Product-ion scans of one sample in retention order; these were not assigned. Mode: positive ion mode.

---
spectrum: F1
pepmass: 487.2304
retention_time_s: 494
masses: [142.939,365.142,367.284,383.156,384.158,401.167,419.176,420.182,437.188,438.192,487.229]
heights: [0.094,0.228,0.067,0.300,0.094,0.307,0.493,0.127,0.328,0.054,1.000]

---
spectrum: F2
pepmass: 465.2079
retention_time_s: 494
masses: [365.145,383.153,385.292,386.295,387.295,401.163,402.162,419.176,437.188,438.188]
heights: [0.065,0.070,1.000,0.225,0.063,0.088,0.033,0.210,0.075,0.033]

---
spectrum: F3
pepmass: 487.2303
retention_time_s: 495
masses: [142.939,365.145,367.281,383.153,384.155,401.165,402.167,407.275,419.177,420.181,421.176,437.188,487.231]
heights: [0.091,0.086,0.086,0.139,0.034,0.098,0.067,0.033,0.247,0.048,0.031,0.131,1.000]

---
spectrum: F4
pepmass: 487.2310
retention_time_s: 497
masses: [142.937,365.145,366.152,367.282,368.291,383.153,384.159,401.167,407.275,419.178,420.179,437.185,438.187,487.230]
heights: [0.181,0.168,0.061,0.072,0.054,0.178,0.061,0.182,0.092,0.354,0.102,0.204,0.062,1.000]

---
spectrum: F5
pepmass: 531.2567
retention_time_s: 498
masses: [142.938,411.304,451.293,531.256]
heights: [0.066,0.117,0.053,1.000]

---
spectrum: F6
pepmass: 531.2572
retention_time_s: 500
masses: [142.938,411.306,412.312,451.299,531.257]
heights: [0.049,0.132,0.044,0.065,1.000]

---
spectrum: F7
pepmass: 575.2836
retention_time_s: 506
masses: [455.334,495.326,575.282]
heights: [0.110,0.027,1.000]

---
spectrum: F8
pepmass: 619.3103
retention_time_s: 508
masses: [499.358,500.362,539.352,619.311]
heights: [0.081,0.015,0.016,1.000]

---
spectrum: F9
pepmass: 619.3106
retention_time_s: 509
masses: [499.359,500.366,539.354,619.311]
heights: [0.093,0.032,0.028,1.000]

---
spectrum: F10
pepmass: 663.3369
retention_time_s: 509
masses: [543.384,563.402,663.337]
heights: [0.035,0.016,1.000]

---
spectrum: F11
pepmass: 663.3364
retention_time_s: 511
masses: [543.386,663.336]
heights: [0.037,1.000]

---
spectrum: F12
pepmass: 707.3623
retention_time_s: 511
masses: [587.411,707.362]
heights: [0.039,1.000]

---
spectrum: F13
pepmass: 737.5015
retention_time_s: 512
masses: [737.503]
heights: [1.000]

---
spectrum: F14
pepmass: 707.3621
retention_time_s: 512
masses: [184.072,587.415,607.425,707.362]
heights: [0.038,0.036,0.036,1.000]

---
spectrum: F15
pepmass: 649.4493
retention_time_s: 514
masses: [649.449]
heights: [1.000]

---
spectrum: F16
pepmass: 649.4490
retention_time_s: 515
masses: [649.450]
heights: [1.000]

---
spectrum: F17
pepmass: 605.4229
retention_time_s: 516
masses: [605.423]
heights: [1.000]

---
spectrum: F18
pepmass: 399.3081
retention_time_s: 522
masses: [311.294,312.296,399.307]
heights: [0.814,0.192,1.000]

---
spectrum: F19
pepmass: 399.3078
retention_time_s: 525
masses: [311.293,399.308]
heights: [0.341,1.000]

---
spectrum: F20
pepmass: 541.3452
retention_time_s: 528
masses: [541.344]
heights: [1.000]

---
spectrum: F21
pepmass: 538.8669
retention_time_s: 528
masses: [133.087,144.078,166.086]
heights: [0.959,0.992,1.000]

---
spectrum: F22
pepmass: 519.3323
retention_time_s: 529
masses: [133.084,144.078,177.113,205.051,260.108,377.212,474.177,475.180,517.371,519.332]
heights: [0.053,0.045,0.052,0.041,0.039,0.044,0.067,0.046,0.159,1.000]

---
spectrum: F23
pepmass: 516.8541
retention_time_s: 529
masses: [133.085,144.077,260.117,474.183]
heights: [0.514,1.000,0.486,0.653]

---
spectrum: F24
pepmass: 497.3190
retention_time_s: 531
masses: [133.085,289.162,333.185,494.310,494.808,497.317]
heights: [0.045,0.044,0.055,0.076,0.056,1.000]

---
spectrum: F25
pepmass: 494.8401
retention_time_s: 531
masses: [144.077,166.089,177.111,333.187,377.223]
heights: [0.609,0.613,1.000,0.500,0.496]

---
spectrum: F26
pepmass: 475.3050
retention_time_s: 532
masses: [133.084,399.304,433.194,472.793,473.341,475.306]
heights: [0.098,0.144,0.105,0.060,0.132,1.000]

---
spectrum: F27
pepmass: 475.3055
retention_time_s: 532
masses: [133.086,177.112,377.213,399.308,473.347,475.306]
heights: [0.081,0.055,0.043,0.067,0.072,1.000]

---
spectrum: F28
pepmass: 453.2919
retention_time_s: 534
masses: [133.086,453.291]
heights: [0.087,1.000]

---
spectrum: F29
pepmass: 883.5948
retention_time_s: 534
masses: [883.596]
heights: [1.000]

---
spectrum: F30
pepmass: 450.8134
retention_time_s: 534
masses: [377.216,385.176,437.238]
heights: [1.000,0.547,0.773]

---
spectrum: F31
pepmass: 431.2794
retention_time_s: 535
masses: [429.321,431.279]
heights: [0.176,1.000]

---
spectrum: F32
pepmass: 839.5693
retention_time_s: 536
masses: [839.570]
heights: [1.000]

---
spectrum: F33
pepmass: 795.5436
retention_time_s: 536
masses: [177.110,795.543]
heights: [0.013,1.000]

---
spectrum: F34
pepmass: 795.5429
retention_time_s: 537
masses: [795.545]
heights: [1.000]

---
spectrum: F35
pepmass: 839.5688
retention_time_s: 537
masses: [839.571]
heights: [1.000]

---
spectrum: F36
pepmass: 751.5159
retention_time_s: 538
masses: [383.185,385.178,751.517]
heights: [0.014,0.013,1.000]

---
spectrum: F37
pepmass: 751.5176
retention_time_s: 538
masses: [133.085,383.186,385.180,751.518]
heights: [0.009,0.006,0.006,1.000]

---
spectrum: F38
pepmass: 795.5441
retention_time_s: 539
masses: [795.545]
heights: [1.000]

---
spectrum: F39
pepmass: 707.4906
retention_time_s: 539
masses: [707.238,707.491]
heights: [0.009,1.000]

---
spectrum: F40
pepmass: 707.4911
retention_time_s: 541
masses: [707.491]
heights: [1.000]

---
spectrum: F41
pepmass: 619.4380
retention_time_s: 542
masses: [619.438]
heights: [1.000]

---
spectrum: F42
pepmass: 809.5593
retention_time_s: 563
masses: [809.559]
heights: [1.000]

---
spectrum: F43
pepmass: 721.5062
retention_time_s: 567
masses: [471.232,721.506]
heights: [0.022,1.000]

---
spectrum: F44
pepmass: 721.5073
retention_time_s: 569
masses: [184.072,721.505]
heights: [0.029,1.000]

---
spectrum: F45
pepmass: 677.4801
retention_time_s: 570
masses: [471.232,677.482]
heights: [0.009,1.000]

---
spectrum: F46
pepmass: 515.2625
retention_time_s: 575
masses: [142.938,395.313,397.268,399.280,435.301,515.263]
heights: [0.105,0.058,0.020,0.019,0.031,1.000]

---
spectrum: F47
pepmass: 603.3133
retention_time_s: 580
masses: [483.363,484.370,523.357,603.314]
heights: [0.074,0.024,0.028,1.000]

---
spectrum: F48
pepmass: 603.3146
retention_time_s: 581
masses: [142.940,239.087,265.102,483.365,484.366,523.361,524.360,603.315]
heights: [0.009,0.011,0.010,0.080,0.034,0.034,0.011,1.000]

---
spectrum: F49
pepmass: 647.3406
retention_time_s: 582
masses: [527.388,647.341]
heights: [0.066,1.000]

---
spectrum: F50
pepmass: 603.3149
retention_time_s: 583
masses: [483.363,524.359,603.315]
heights: [0.076,0.053,1.000]

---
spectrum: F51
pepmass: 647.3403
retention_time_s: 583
masses: [527.394,528.392,647.340]
heights: [0.038,0.026,1.000]

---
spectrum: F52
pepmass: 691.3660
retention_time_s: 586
masses: [571.420,691.365]
heights: [0.057,1.000]

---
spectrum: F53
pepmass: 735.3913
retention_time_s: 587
masses: [735.392,735.522]
heights: [1.000,0.160]

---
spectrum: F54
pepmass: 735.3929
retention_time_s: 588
masses: [615.436,735.392]
heights: [0.049,1.000]

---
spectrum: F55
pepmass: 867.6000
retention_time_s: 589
masses: [867.470,867.599]
heights: [0.125,1.000]

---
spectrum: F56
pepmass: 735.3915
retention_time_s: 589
masses: [133.082,615.437,735.392]
heights: [0.054,0.041,1.000]

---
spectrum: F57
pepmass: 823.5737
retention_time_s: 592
masses: [823.443,823.573]
heights: [0.059,1.000]

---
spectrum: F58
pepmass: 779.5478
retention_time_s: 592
masses: [184.072,185.078,779.548]
heights: [0.141,0.014,1.000]

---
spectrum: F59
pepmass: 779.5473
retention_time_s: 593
masses: [184.072,186.052,779.547]
heights: [0.122,0.011,1.000]

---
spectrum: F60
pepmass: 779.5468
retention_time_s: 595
masses: [184.073,186.051,779.546]
heights: [0.169,0.018,1.000]

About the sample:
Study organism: Homo sapiens
Instrument: maXis
Preparation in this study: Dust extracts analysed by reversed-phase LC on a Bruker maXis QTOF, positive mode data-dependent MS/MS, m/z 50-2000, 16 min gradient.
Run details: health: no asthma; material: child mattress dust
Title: Mattress Dust
